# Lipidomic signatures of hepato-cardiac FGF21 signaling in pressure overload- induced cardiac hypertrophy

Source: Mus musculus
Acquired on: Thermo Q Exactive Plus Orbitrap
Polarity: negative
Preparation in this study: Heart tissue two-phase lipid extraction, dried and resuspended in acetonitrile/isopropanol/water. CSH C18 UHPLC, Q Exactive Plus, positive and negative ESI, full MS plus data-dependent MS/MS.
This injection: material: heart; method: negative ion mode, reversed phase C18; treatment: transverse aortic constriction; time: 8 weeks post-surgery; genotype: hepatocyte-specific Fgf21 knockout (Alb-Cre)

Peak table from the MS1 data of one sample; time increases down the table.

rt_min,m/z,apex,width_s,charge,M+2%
9.85,190.8584,6.9e4,25,-,-
9.85,228.9053,6.8e4,40,-,-
9.85,230.9880,6.0e4,4,-,-
9.86,349.8173,8.5e4,21,-,-
9.86,183.8551,5.9e4,42,-,-
9.87,216.8532,1.7e5,38,-,-
9.88,206.9417,2.2e5,180,-,-
9.88,243.9058,2.0e5,39,-,-
9.88,895.6283,1.2e5,14,-,-
9.88,202.8564,1.1e5,40,-,-
9.90,240.9113,1.0e5,36,-,-
9.90,247.8923,9.8e4,18,-,-
9.91,200.8505,1.5e5,38,-,-
9.91,173.8813,6.2e4,28,-,-
9.93,674.5140,3.0e5,12,1,-
9.93,217.8777,2.7e5,22,-,-
9.93,171.8843,2.0e5,18,-,-
9.93,341.8849,1.0e5,17,-,-
9.94,894.6249,2.2e5,14,-,-
9.94,227.9067,1.6e5,37,-,-
9.94,219.8748,1.1e5,18,-,-
9.97,376.8363,9.1e4,20,-,-
9.98,183.9162,1.8e5,37,-,-
9.98,218.8773,1.4e5,136,-,-
9.98,215.8454,8.3e4,43,-,-
9.98,197.8558,6.7e4,38,-,-
10.00,752.5616,2.3e5,11,1,-
10.00,804.5775,1.3e5,18,1,-
10.01,906.6248,3.0e5,12,1,16
10.01,925.4915,8.0e4,8,1,-
10.01,826.5778,7.4e4,9,-,-
10.01,876.4873,7.0e4,9,1,-
10.03,814.5983,2.6e5,15,-,-
10.03,841.6169,1.0e5,17,-,-
10.03,236.8415,6.6e4,19,-,-
10.03,762.5458,6.4e4,12,1,-
10.03,230.9882,6.1e4,7,-,-
10.04,302.8654,8.2e4,44,-,-
10.05,258.9009,3.0e5,44,-,-
10.05,298.8675,9.3e4,22,-,-
10.05,307.0023,6.4e4,48,-,-
10.07,212.9102,1.2e5,45,-,-
10.08,840.6128,1.5e5,16,-,-
10.08,178.8577,1.3e5,6,-,-
10.08,815.6017,1.2e5,17,1,-
10.10,243.9529,8.8e4,45,-,-
10.11,860.5444,1.2e5,8,-,-
10.11,204.8782,1.1e5,48,-,-
10.11,241.8252,7.9e4,43,-,-
10.11,301.8665,7.4e4,40,-,-
10.13,209.8799,6.7e4,50,-,-
10.13,206.8784,6.6e4,45,-,-
10.14,451.0393,6.9e4,104,-,-
10.14,179.8560,6.7e4,22,-,-
10.15,941.4857,2.9e5,11,1,-
10.15,892.4816,1.7e5,11,1,-
10.15,211.8493,6.4e4,34,-,-
10.15,391.0026,6.3e4,47,-,-
10.16,245.8243,3.9e5,42,-,-
10.16,940.4872,1.2e5,10,-,-
10.16,201.8791,1.1e5,36,-,-
10.16,917.4859,6.6e4,9,-,-
10.18,330.8577,3.1e5,41,-,-
10.18,332.8561,1.9e5,43,-,-
10.18,161.9124,1.1e5,86,-,-
10.18,212.9974,7.4e4,56,-,-
10.18,180.8894,6.4e4,215,-,-
10.19,334.8557,3.8e5,42,-,-
10.19,205.8770,1.2e5,47,-,-
10.19,247.8238,1.1e5,43,-,-
10.19,866.6294,9.5e4,14,1,-
10.19,245.0042,7.1e4,43,-,-
10.19,356.9995,6.5e4,68,-,-
10.19,244.8291,6.3e4,33,-,-
10.21,335.8568,2.4e5,38,-,-
10.21,207.8778,1.7e5,44,-,-
10.21,730.5405,1.4e5,19,1,-
10.21,182.9865,6.2e4,47,-,-
10.22,176.8583,9.6e4,5,-,-
10.22,245.8159,7.5e4,40,-,-
10.22,736.5721,7.1e4,9,-,-
10.22,203.8774,7.0e4,24,-,-
10.23,333.8567,3.9e5,42,-,-
10.23,248.8257,3.9e5,43,-,-
10.23,818.5720,2.3e5,12,1,-
10.23,198.8636,1.9e5,43,-,-
10.23,178.8578,1.8e5,17,-,-
10.23,304.8661,1.1e5,43,-,-
10.23,746.5506,1.0e5,11,1,-
10.23,230.9881,7.3e4,3,-,-
10.24,293.1796,7.1e4,23,-,-
10.30,176.8582,7.4e4,12,-,-
10.32,403.0216,6.8e4,73,-,-
10.33,326.1882,2.3e5,238,-,-
10.33,850.4709,2.0e5,11,-,-
10.33,898.4762,1.1e5,10,-,-
10.33,818.5331,8.7e4,11,-,-
10.36,899.4748,2.5e5,12,1,-
10.37,851.4736,1.1e5,12,-,-
10.38,932.6402,9.2e4,10,1,-
10.39,745.6115,3.7e5,20,-,-
10.39,198.9410,3.1e5,72,-,-
10.39,725.6426,1.5e5,17,-,-
10.41,763.6048,1.4e5,24,-,-
10.41,1027.8674,6.2e4,23,-,-
10.42,925.4906,1.8e5,11,1,20
10.42,230.9880,5.9e4,6,-,-
10.43,843.5936,3.2e5,23,-,-
10.43,839.6198,2.4e5,25,1,18
10.43,746.6147,2.0e5,16,1,-
10.43,729.6163,1.9e5,17,1,-
10.43,775.5141,1.3e5,12,-,-
10.43,877.4888,1.0e5,12,1,-
10.43,463.0225,7.1e4,28,-,-
10.43,823.6255,6.2e4,17,1,-
10.45,820.6196,2.2e5,13,1,-
10.45,473.2830,1.5e5,35,1,-
10.45,951.5603,1.1e5,14,-,-
10.45,150.8883,9.7e4,74,-,-
10.45,161.8883,8.6e4,54,-,-
10.45,924.4926,8.0e4,10,-,-
10.45,166.8900,6.1e4,90,-,-
10.46,762.6012,3.1e5,22,-,-
10.46,830.6488,2.5e5,15,1,-
10.46,952.5596,2.0e5,14,1,22
10.46,742.6328,1.1e5,18,1,-
10.46,726.6464,7.9e4,27,-,-
10.48,917.6074,2.4e5,11,1,-
10.48,876.4869,1.6e5,11,-,-
10.48,871.6168,1.0e5,12,-,-
10.48,230.9878,6.1e4,5,-,-
10.49,743.5975,1.8e5,10,1,-
10.49,455.0145,7.1e4,70,-,-
10.50,743.6117,1.8e5,14,1,-
10.50,793.6004,1.1e5,13,-,-
10.51,789.5649,1.5e5,15,-,-
10.51,844.5950,1.4e5,11,-,-
10.51,746.6149,1.1e5,9,-,-
10.54,802.5774,8.9e4,11,-,-
10.55,238.9321,6.3e4,66,-,-
10.56,788.5614,3.2e5,13,-,-
10.57,702.5456,1.2e5,17,1,-
10.59,202.8564,6.0e4,15,-,-
10.60,816.6137,2.6e5,17,1,14
10.60,319.0025,6.0e4,177,-,-
10.60,176.8582,5.9e4,23,-,-
10.61,204.8782,5.9e4,17,-,-
10.63,823.5832,8.5e4,27,-,-
10.63,955.5230,7.5e4,10,-,-
10.64,183.9162,1.4e5,17,-,-
10.64,227.9066,1.2e5,16,-,-
10.64,247.8238,6.2e4,15,-,-
10.65,244.8229,3.7e5,14,-,-
10.65,198.9035,2.5e5,10,-,-
10.65,245.8244,1.8e5,17,-,-
10.65,217.8777,1.3e5,11,-,-
10.65,809.6022,1.2e5,12,-,-
10.65,794.5726,1.1e5,7,-,-
10.65,376.8364,6.4e4,12,-,-
10.65,240.9112,6.4e4,16,-,-
10.67,243.8241,3.5e5,16,-,-
10.67,242.8234,2.0e5,15,-,-
10.67,248.8257,2.0e5,13,-,-
10.67,334.8557,1.8e5,16,-,-
10.67,333.8568,1.7e5,14,-,-
10.67,330.8577,1.6e5,13,-,-
10.67,198.8636,1.1e5,15,-,-
10.67,226.9087,9.5e4,20,-,-
10.67,182.9184,8.3e4,19,-,-
10.67,349.8172,7.3e4,11,-,-
10.68,336.8564,2.8e5,15,-,-
10.68,359.8462,9.1e4,19,-,-
10.68,171.8843,8.7e4,13,-,-
10.68,247.8923,7.5e4,10,-,-
10.72,315.0079,6.4e4,67,-,-
10.72,228.9052,6.3e4,28,-,-
10.72,295.0014,5.9e4,17,-,-
10.73,369.0362,6.1e4,102,-,-
10.79,413.0258,6.4e4,46,-,-
10.79,245.0041,6.3e4,10,-,-
10.79,519.0270,6.1e4,114,-,-
10.79,231.0048,6.0e4,132,-,-
10.80,754.5679,8.1e4,12,-,-
10.80,421.0121,6.1e4,19,-,-
10.81,858.6698,9.5e4,11,-,-
10.81,876.4766,8.4e4,9,-,-
10.81,176.0706,6.4e4,74,-,-
10.81,577.0319,6.4e4,45,-,-
10.81,874.4759,6.2e4,9,-,-
10.84,230.9882,7.4e4,19,-,-
10.84,894.6246,7.2e4,11,1,-
10.86,875.4738,2.0e5,12,-,-
10.86,746.6147,1.3e5,30,-,-
10.86,826.4706,1.1e5,9,1,-
10.86,235.1085,8.3e4,30,-,-
10.88,772.5878,1.8e5,20,1,-
10.89,849.5987,2.0e5,24,-,-
10.89,221.1290,1.5e5,82,-,-
10.89,980.5397,1.2e5,26,-,-
10.89,212.9974,7.9e4,34,-,-
